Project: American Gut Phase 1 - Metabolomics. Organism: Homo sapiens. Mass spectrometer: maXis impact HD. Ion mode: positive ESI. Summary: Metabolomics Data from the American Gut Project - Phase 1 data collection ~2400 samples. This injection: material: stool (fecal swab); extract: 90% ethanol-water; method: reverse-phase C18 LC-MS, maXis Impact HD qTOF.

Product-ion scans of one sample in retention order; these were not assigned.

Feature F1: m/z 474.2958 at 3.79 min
474.2963;100
331.2000;30
313.1929;16
332.2053;9
349.2138;7
348.2007;4
195.1144;4
314.1934;4
178.0888;3
150.0913;3
457.2922;3
168.1012;3
472.2408;3
194.1050;3
457.2274;3
456.2816;2
303.1429;2
80.0529;2

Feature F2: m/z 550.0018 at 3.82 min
133.0868;100
89.0598;67
177.1126;53
87.0454;23
221.1403;21
102.0690;18
155.0995;17
124.0839;17
243.1497;13
80.0554;13
146.0955;12
90.0628;9
131.0694;8
199.1273;8
175.0976;8
178.1148;7
232.1288;6
166.0903;5

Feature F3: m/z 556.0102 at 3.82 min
133.0867;100
89.0591;67
177.1129;53
221.1412;38
166.0907;26
144.0783;20
155.1000;19
210.1178;18
80.0552;16
102.0679;15
87.0429;14
188.1083;13
168.1090;12
124.0816;10
137.0641;10
111.0750;10
243.1616;10
215.1306;10

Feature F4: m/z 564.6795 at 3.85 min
133.0869;100
89.0607;53
177.1136;50
199.1273;31
124.0803;28
155.0980;28
221.1407;24
146.0934;16
90.0620;15
102.0708;13
562.3341;11
561.3564;10
283.1678;9
168.1099;9
222.1410;8
239.1754;8
561.2491;8
197.1052;8

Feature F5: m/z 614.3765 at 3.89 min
133.0868;100
89.0595;82
177.1137;58
319.1667;52
221.1405;34
199.1252;33
232.1297;23
166.0895;21
243.1545;18
611.3574;15
320.1670;14
265.1738;12
276.1613;12
393.2105;12
234.1434;11
193.1150;11
612.3165;11
102.0685;11

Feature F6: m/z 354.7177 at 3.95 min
252.1438;100
354.7207;51
261.1510;27
253.1500;17
224.1670;10
246.0996;10
228.0936;7
226.1339;6
109.0999;5
239.1395;5
243.1385;4
338.2817;4
163.0703;3
141.1296;3
250.1393;3
298.1285;3
206.0982;3

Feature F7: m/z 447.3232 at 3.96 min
224.1650;100
428.3171;26
225.1684;16
430.3320;9
429.3218;8
206.1534;7

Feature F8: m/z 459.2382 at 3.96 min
459.2393;100
381.2073;19
399.2179;16
119.0851;16
133.0897;16
457.2852;15
121.0658;13
95.0518;12
405.2071;10
147.0800;8
264.1371;8
255.0925;8
185.1332;8
305.1785;8
345.1562;8
193.1171;7
241.1671;7
257.0974;7

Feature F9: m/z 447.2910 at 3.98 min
447.2931;100
428.3166;94
224.1652;83
430.3325;58
429.3197;29
431.3365;22
225.1669;8
161.1318;8
271.2108;7
128.0724;5
246.1441;4
158.1164;4
273.2216;4
445.2137;4
154.1220;3

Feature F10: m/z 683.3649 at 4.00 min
266.1029;100
391.1892;54
303.1722;39
194.1184;33
267.1060;31
683.3584;29
89.0614;24
204.1052;22
293.1870;20
319.2005;20
392.1941;17
220.1010;17
595.3463;16
248.0979;14
192.0969;13
317.1538;13
329.1822;12
126.0915;12

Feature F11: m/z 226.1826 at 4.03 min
226.1808;100
224.1608;83
203.9757;60
214.9478;48
202.0917;40
224.0877;34
207.1646;31
181.1583;28
164.1486;26
79.0554;25
149.0775;25
154.1247;25
209.0835;25
88.0735;24
98.0997;24
131.9748;24
135.1119;24
219.8610;24

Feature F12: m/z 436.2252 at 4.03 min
144.0459;100
215.1289;42
436.2205;32
416.2545;23
339.2036;18
415.3326;18
215.1905;17
275.1772;17
381.2711;16
146.0470;15
99.0816;15
177.1133;14
283.1186;13
328.2106;13
145.0439;12
242.1286;12
434.1570;12
434.1844;12

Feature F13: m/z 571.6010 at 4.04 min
133.0855;100
89.0606;83
177.1158;54
229.1455;50
124.0798;49
144.0772;37
221.1393;35
199.1283;29
166.0883;27
102.0671;27
569.3285;24
155.0985;19
235.7952;19
80.0551;18
90.0591;17
145.0465;17
146.0944;17
283.1720;17

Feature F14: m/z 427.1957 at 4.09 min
427.1918;100
119.0872;20
367.1735;15
259.1493;10
425.1465;10
121.1010;9
138.0895;9
165.1282;9
412.3200;9
425.2126;9
333.0730;8
83.0864;8
424.2777;8
86.0952;8
407.2899;8
125.0624;7
160.1237;7
128.0701;7

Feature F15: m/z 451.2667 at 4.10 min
451.2675;100
349.2381;11
430.3409;6
156.0770;5
373.2305;5
432.1589;4
449.1718;4
273.2181;4
391.2417;4
432.2801;4
406.3101;4
431.3262;4
260.9656;3
449.3388;3
132.0845;3
100.0229;3
185.0895;3
121.0636;3

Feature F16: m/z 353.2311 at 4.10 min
353.2303;100
133.1025;11
351.2179;11
145.1048;8
177.1304;7
138.0685;5
184.1206;5
305.1349;5
156.0836;5
339.2088;5
175.1493;5
87.0773;5
335.1569;5
147.1168;4
130.0793;4
334.1677;4
185.0368;4
269.1980;4

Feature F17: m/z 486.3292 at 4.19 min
143.1072;100
486.3317;18
161.1317;15
430.3260;13
469.2975;11
412.3167;9
133.0840;8
484.2890;7
133.0989;6
221.1409;6
153.1012;5
471.3143;5
177.1053;5
255.2152;5
472.3404;5
428.3270;5
205.1624;5
135.0858;4

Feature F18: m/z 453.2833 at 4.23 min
453.2809;100
451.2630;9
87.0436;7
176.1184;5
262.1615;5
314.1702;5
105.0696;4
185.0972;4
435.3019;4
393.2559;4
193.1189;4
335.1458;4
147.1155;4
172.0442;4
179.1333;3
129.0730;3
351.2560;3
437.2034;3

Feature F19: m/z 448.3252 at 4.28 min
195.1386;100
235.1692;70
196.1456;33
317.2198;31
211.1366;26
81.0324;24
253.1795;24
161.1047;23
430.3371;20
93.0685;19
99.0806;19
295.2285;19
137.0497;17
335.2556;17
393.1950;17
446.3166;15
181.1287;15
428.3138;14

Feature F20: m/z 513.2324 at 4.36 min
513.2307;100
191.1495;29
173.1336;29
89.0609;22
131.0715;19
381.3171;19
393.1838;16
147.1188;16
227.1521;16
243.1439;16
511.2099;16
453.2088;15
123.0803;14
117.0722;13
320.1228;13
223.0846;12
510.3246;12
236.1286;11

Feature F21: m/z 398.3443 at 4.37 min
398.3429;100
337.1657;5
149.1281;4
287.1626;3
291.9438;3
333.0027;3
374.7030;3
239.0536;3
284.9444;3
161.1342;3
188.0846;3
135.1143;2
266.2442;2
270.1860;2
381.3109;2
334.1534;2
133.0968;2
227.1751;2

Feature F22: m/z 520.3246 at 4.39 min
520.3288;100
518.3101;86
325.2552;34
309.2578;33
147.1186;32
355.2656;20
199.1508;19
371.2614;17
326.2527;15
148.0610;11
117.0713;11
503.3207;11
201.1700;11
215.1805;9
119.0845;9
246.1629;8
295.2055;8
145.0990;8

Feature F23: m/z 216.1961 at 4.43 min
216.1983;100
174.1880;68
198.1833;14
156.1764;8
193.1068;6
199.1905;6
175.1856;5
175.1390;5
133.0957;5
176.1063;4
85.0687;4
87.0410;4
131.0001;4
137.1290;4
147.1137;4
86.0612;4
144.0784;4
209.8848;4

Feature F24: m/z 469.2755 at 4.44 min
469.2782;100
381.1931;20
467.2596;12
182.0547;12
119.0797;11
165.0579;8
351.1792;8
396.7371;8
415.3253;8
155.1153;8
87.0447;7
89.0595;7
274.2057;7
237.1589;7
308.2229;7
177.1165;7
109.1034;6
132.0948;6

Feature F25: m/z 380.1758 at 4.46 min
380.1789;100
319.1514;61
182.1241;50
361.2897;46
199.1130;45
371.2513;34
362.2881;33
345.2622;31
259.1311;26
291.2070;26
169.1264;24
237.1655;24
119.0847;23
175.1058;21
191.1076;21
241.1267;21
145.1035;21
323.1462;20

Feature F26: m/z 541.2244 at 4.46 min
541.2247;100
133.0860;27
81.0694;18
229.1442;17
337.2570;17
364.2473;17
215.1313;14
481.2557;13
361.1573;13
539.2059;13
219.1403;12
483.8568;12
521.3156;12
221.1411;12
177.1101;11
479.2582;11
539.3752;11
166.0896;11

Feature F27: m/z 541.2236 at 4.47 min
541.2261;100
201.1081;25
241.1179;23
89.0607;21
361.1581;16
87.0432;16
135.1158;15
421.1805;15
539.3101;14
242.1203;14
538.2864;13
102.0744;13
257.1422;13
150.0580;12
302.1473;12
520.3268;11
360.2302;11
185.1314;11

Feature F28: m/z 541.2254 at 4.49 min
541.2275;100
539.2022;17
142.9431;17
482.2111;14
159.1161;11
302.1442;10
215.1324;10
80.0543;9
319.2383;9
361.1566;9
158.1032;8
380.1662;8
283.1760;8
301.1593;8
454.1706;7
99.0395;7
341.2243;7
365.3251;7

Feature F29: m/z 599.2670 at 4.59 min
599.2618;100
89.0600;34
157.0974;25
479.2223;24
359.1875;21
96.0531;20
210.1283;20
539.2672;19
217.1593;19
597.3163;15
227.1576;14
596.3906;14
177.1169;14
404.6647;14
161.1347;12
417.2027;12
94.0734;11
301.0935;11

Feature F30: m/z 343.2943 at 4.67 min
240.2331;100
247.1746;11
309.2133;11
241.2467;9
81.0712;8
203.1483;8
110.0268;8
135.1183;8
261.1859;8
269.2269;7
84.0800;7
119.0839;7
292.3071;7
109.0569;7
327.2467;7
92.0610;6
167.1464;6
169.0732;6

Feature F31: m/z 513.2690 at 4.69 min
513.2709;100
511.2515;17
219.1456;14
457.2788;11
463.2979;10
87.0433;10
389.1344;9
212.1505;9
433.2930;8
143.0694;8
150.0888;8
249.0528;8
114.0667;7
120.0832;7
511.3417;7
160.9423;7
233.1184;7
134.0918;7

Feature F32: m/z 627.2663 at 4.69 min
627.2650;100
624.0320;67
447.1967;22
567.2397;22
625.2379;21
276.1984;20
457.9977;19
542.0024;17
225.1875;16
183.1178;15
568.2402;15
311.9436;15
290.1850;14
591.8495;14
147.1172;14
363.2342;14
385.2072;14
625.3284;14

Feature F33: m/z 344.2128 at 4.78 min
344.2130;100
285.1988;14
284.2047;5
342.2238;5
147.0565;5
184.0769;4
170.0571;4
141.0619;3
219.0738;3
240.2305;3
301.2225;3
331.3198;3
89.0592;3
191.0948;3
277.3354;3
164.1172;3
112.0772;3
201.0707;3

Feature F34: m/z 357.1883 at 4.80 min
357.1876;100
151.1110;5
181.1164;5
355.2348;5
133.0614;4
163.1353;4
341.1442;4
121.1033;4
171.1364;4
141.0889;4
86.0947;4
112.0778;4
135.1048;4
116.0396;4
189.1268;4
324.2764;4
355.1744;4
111.1190;4

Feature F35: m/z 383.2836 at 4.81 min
171.1383;100
172.1425;14
365.2561;13
366.2587;4

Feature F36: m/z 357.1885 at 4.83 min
357.1890;100
355.2668;12
157.1046;5
355.2188;4
201.1612;4
109.1056;3
131.0839;3
145.1054;3
207.0943;2
215.1805;2
309.2542;2
170.1142;2
199.1521;2
83.0500;2
79.0544;2
171.0952;2
144.0968;2
231.2151;2

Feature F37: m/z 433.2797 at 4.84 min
431.2622;100
137.0462;20
433.2785;18
415.2709;9

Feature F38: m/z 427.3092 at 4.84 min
171.1384;100
409.2795;13
172.1423;12
410.2887;5

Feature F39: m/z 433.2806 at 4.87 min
431.2624;100
433.2774;17
137.0469;13
415.2738;11
133.0652;9
297.1319;3

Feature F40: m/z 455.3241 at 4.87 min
171.1383;100
172.1412;12
455.3268;10
133.0859;4
89.0603;4

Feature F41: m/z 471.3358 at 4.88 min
171.1386;100
453.3060;16
172.1420;9
454.3090;5
89.0596;4

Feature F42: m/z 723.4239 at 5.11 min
411.2522;100
412.2585;25
413.2577;10
335.2195;8
721.4330;6
337.2436;5
414.2797;4
618.3733;4
147.1189;3
390.2695;3
369.1401;3

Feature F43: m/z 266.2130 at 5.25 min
266.2131;100
154.1221;19
98.9858;10
113.0785;3
95.0873;3
138.1259;3
137.1045;3
177.1692;3
194.1574;2
238.2050;2
205.1981;2
255.1530;2
187.1848;2
167.1288;2
191.0667;2
206.1557;2
249.1433;2
248.2062;2

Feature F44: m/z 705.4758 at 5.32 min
357.2796;100
358.2841;23
355.2632;12
373.2761;10
375.2912;6
339.2690;5
337.2542;5
374.2782;4
207.1399;3
221.1518;3
356.2693;3
201.1653;3
195.1396;3

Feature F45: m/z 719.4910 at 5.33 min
357.2803;100
355.2643;25
358.2834;22
373.2744;16
374.2769;11
375.2903;9
339.2680;9
356.2680;7
337.2514;7
410.3287;5
359.2887;5
247.1665;4
195.1385;4
215.1780;4
175.1478;4
147.1166;3
189.1638;3

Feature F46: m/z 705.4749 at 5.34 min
355.2649;100
373.2749;94
357.2796;89
337.2515;36
356.2675;34
358.2827;32
374.2802;23
338.2601;9
261.1849;9
375.2906;9
213.1671;8
161.1319;7
339.2691;7
247.1696;7
285.1858;7
147.1190;7
173.1320;6
225.1653;6

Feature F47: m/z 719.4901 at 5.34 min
355.2650;100
373.2734;80
357.2789;63
337.2536;45
374.2775;25
356.2649;25
358.2823;21
338.2569;11
213.1650;10
375.2857;8
247.1690;7
131.0866;7
408.3112;7
225.1634;6
215.1802;5
145.1028;5
275.2033;5
173.1341;5

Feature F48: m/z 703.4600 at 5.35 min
355.2640;100
373.2759;83
356.2675;37
337.2546;31
357.2811;29
374.2803;21
225.1654;8
185.1343;8
338.2546;8
285.1861;6
358.2814;6
213.1662;6
187.1466;5
375.2899;5
147.1189;5
319.2347;4
645.3075;4
523.2960;4

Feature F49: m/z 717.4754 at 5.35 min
355.2640;100
373.2746;72
337.2543;32
357.2764;25
374.2776;22
356.2682;17
338.2579;9
358.2805;7
213.1647;6
199.1501;6
145.0998;5
319.2444;5
408.3091;4
195.1396;4
185.1325;4
147.1174;4
133.0989;4
225.1679;4

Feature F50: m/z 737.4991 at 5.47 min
737.5028;100
357.2004;6
679.2849;5
201.1139;4
169.1001;4
734.4588;4
599.3196;4
321.2487;4
734.3666;3
145.1028;3
441.3096;3
717.3268;3
119.0866;3
159.1136;3
301.1955;3
417.2250;3
273.1302;3
439.2624;3

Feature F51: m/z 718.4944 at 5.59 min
199.1699;100
718.4939;41
200.1732;20
701.4619;9
133.0887;7
89.0613;6
702.4628;3

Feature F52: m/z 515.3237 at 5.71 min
137.0455;100
515.3232;87
138.0488;13
139.0499;12
275.1974;5
513.3060;5
187.1466;4
133.1014;4
147.1155;4
111.1180;3
276.2191;3

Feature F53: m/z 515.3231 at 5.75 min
137.0462;100
515.3222;85
138.0475;8
139.0505;3

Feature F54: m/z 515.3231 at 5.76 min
137.0462;100
515.3199;71
138.0487;11
139.0486;5
356.2983;4
147.1167;4
379.2574;4
81.0702;3
380.2540;3
119.0349;3

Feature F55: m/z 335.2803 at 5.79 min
195.1238;100
89.0611;47
133.0860;28
335.2802;22
151.0959;16
177.1176;6
196.1239;6
134.0874;6
107.0709;5
85.0942;5
141.1716;4
86.1016;4
154.1205;4
147.0951;4
156.1098;3

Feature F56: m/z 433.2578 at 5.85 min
345.1689;100
177.1645;36
326.2702;25
355.2615;21
346.1710;16
145.0607;15
433.2572;15
413.3002;14
357.2280;13
106.0483;13
415.2438;11
337.2531;11
178.1705;9
135.1178;9
309.2583;8
327.2742;7
414.3143;7
163.0719;7

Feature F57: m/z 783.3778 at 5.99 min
783.3775;100
781.3932;78
721.3773;26
483.2776;22
541.3157;21
543.3027;19
133.0852;18
724.3580;17
723.3661;16
481.2977;16
661.3625;15
780.3921;13
781.5157;13
159.1167;12
281.2284;11
664.3391;11
779.3854;10
177.1103;10

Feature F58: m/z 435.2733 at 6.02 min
347.1818;100
435.2743;45
348.1855;21
417.2621;12
195.0648;11
418.2621;10
273.2231;9
159.1222;7
433.3379;6
266.1482;5
335.1856;5
125.0211;5
319.1888;5
415.3122;5
255.2170;4
377.2357;4
251.1330;4
113.0625;4

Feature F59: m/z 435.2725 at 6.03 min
347.1837;100
435.2718;38
348.1870;16
417.2623;11
418.2675;8
182.0536;4
195.0653;4
319.1862;4
266.1495;4
125.0225;3
335.1842;3

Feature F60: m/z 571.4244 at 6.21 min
227.2015;100
553.3953;20
228.2050;17
571.4252;12
554.3975;6
133.0865;5
89.0600;4
177.1126;3

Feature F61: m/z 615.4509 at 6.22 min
227.2013;100
228.2045;15
615.4517;11
597.4215;10
133.0865;6
89.0600;4
598.4226;4
177.1127;3

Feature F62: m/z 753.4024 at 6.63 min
753.4048;100
749.4683;35
750.4707;33
693.3795;21
751.4210;21
751.4751;17
633.3546;12
513.3188;11
573.3361;11
694.3921;9
133.0878;7
89.0597;6
574.3427;5
453.2981;5
692.4044;4
631.3817;4
155.0973;4
514.3425;3

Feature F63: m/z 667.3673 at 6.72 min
667.3691;100
607.3455;25
665.3832;21
547.3206;15
487.3078;11
608.3497;9
664.4686;8
133.0882;6
545.3442;5
548.3323;5
89.0583;5
177.1141;5
605.3784;4
427.2757;4
425.3055;4
665.1029;4
187.1500;4
145.1048;3

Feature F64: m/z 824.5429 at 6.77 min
824.5428;100
256.2377;3
255.2321;3
595.3318;2
820.5869;2
257.2406;2
89.0603;1

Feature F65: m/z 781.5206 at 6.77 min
779.5134;100
781.5200;12

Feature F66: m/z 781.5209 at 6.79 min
779.5132;100
781.5206;10

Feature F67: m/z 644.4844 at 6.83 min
255.2327;100
642.4789;37
256.2357;19
625.4521;11
133.0862;5
89.0598;5
626.4559;5
644.4860;3

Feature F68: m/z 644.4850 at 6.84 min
255.2328;100
642.4791;35
256.2354;18
625.4520;10
89.0597;4
133.0863;4

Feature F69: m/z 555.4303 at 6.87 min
255.2328;100
537.4004;20
256.2359;17
555.4307;8
538.4031;6
133.0867;4

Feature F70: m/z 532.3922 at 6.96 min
117.0919;100
175.1335;50
233.1733;30
529.3295;14
291.2243;12
530.3798;10
271.1147;10
415.2715;10
115.0745;9
173.1230;9
371.2056;9
89.0585;8
258.1061;6
476.2981;6
477.3981;6
396.7119;6
349.2577;6
184.0690;6

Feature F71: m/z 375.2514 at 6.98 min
375.2514;100
227.2015;13
359.2871;5
197.1341;4
373.3181;4
107.0876;4
285.1535;4
358.3101;4
344.0962;3
167.0856;3
113.0558;3
195.1401;3
218.1998;3
371.0839;3
315.2326;3

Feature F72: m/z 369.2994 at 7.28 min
369.2972;100
307.2666;10
367.3401;5
184.0991;4
198.1261;4
200.1537;4
351.2443;4
325.2699;3
300.2677;3
165.0693;3
83.0864;3
366.6684;3
262.0361;3
264.2455;3
93.0688;3
284.1793;3
367.2384;3
255.2127;2

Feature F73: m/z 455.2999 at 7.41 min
455.3012;100
453.3994;15
240.2687;12
151.1497;11
309.2782;9
452.3515;9
301.1751;9
372.3241;8
82.0753;7
98.9849;7
149.0967;7
124.0810;7
302.3035;7
171.1218;7
440.3220;7
289.1519;6
325.2653;6
417.3708;6

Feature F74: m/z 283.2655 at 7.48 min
283.2639;100
95.0845;6
163.1493;6
111.1162;5
247.2476;5
109.1011;4
265.2552;4
107.0848;4
226.9454;4
99.0784;3
238.9793;3
266.2849;3
97.1008;3
81.0702;3
155.1848;3
97.0647;3
127.1498;3
149.0453;3
